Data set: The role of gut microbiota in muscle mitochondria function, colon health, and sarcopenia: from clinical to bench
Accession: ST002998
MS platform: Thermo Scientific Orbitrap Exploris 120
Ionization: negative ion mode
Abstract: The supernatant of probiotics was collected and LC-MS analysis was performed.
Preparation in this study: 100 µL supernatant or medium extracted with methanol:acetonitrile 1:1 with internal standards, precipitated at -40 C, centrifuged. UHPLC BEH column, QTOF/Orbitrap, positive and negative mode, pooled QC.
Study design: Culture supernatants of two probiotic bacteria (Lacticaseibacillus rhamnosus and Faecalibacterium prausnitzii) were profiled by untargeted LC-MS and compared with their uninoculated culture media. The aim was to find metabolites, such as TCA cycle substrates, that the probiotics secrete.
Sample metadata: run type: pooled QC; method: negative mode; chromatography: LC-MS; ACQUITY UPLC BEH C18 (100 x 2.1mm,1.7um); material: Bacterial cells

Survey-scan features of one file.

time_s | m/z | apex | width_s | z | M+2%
123 | 477.3 | 2.7e5 | 3 | - | -
123 | 701.4 | 1.6e5 | 5 | - | -
123 | 297.2 | 1.3e5 | 9 | - | -
123 | 401.2 | 1.1e5 | 11 | - | -
123 | 292.1 | 9.9e4 | 9 | - | -
123 | 392.2 | 1.4e6 | 3 | 1 | -
123 | 417.2 | 8.1e5 | 4 | - | -
123 | 538.4 | 4.1e5 | 5 | - | -
123 | 305.1 | 3.6e5 | 3 | - | -
123 | 761.4 | 1.6e5 | 3 | - | -
123 | 737.4 | 1.4e5 | 4 | - | -
123 | 495.2 | 1.1e5 | 3 | - | -
123 | 729.4 | 1.0e5 | 3 | - | -
123 | 780.5 | 1.0e5 | 3 | - | -
123 | 94.0 | 7.3e4 | 4 | - | -
124 | 364.2 | 9.4e5 | 3 | - | -
124 | 188.1 | 7.4e5 | 4 | - | -
124 | 213.1 | 6.0e5 | 4 | - | -
124 | 602.3 | 4.2e5 | 7 | 1 | -
124 | 709.4 | 4.1e5 | 3 | 1 | -
124 | 256.1 | 3.8e5 | 4 | - | -
124 | 195.1 | 2.5e5 | 7 | - | -
124 | 550.3 | 1.4e5 | 6 | - | -
124 | 206.1 | 1.2e5 | 4 | - | -
124 | 298.2 | 1.2e5 | 6 | - | -
125 | 326.2 | 1.1e6 | 3 | 1 | -
125 | 173.1 | 9.6e5 | 5 | - | -
125 | 143.0 | 7.0e5 | 5 | - | -
125 | 368.2 | 6.1e5 | 3 | - | -
125 | 379.1 | 5.0e5 | 4 | - | -
125 | 499.2 | 1.8e5 | 8 | - | -
125 | 514.2 | 1.2e5 | 4 | - | -
125 | 421.1 | 1.1e5 | 5 | - | -
125 | 699.4 | 1.0e5 | 3 | - | -
125 | 321.1 | 7.9e4 | 3 | - | -
125 | 404.2 | 9.2e5 | 3 | 1 | -
125 | 100.0 | 4.8e5 | 5 | - | -
125 | 399.1 | 4.6e5 | 3 | 1 | -
125 | 222.1 | 4.2e5 | 4 | - | -
125 | 329.1 | 4.0e5 | 5 | - | -
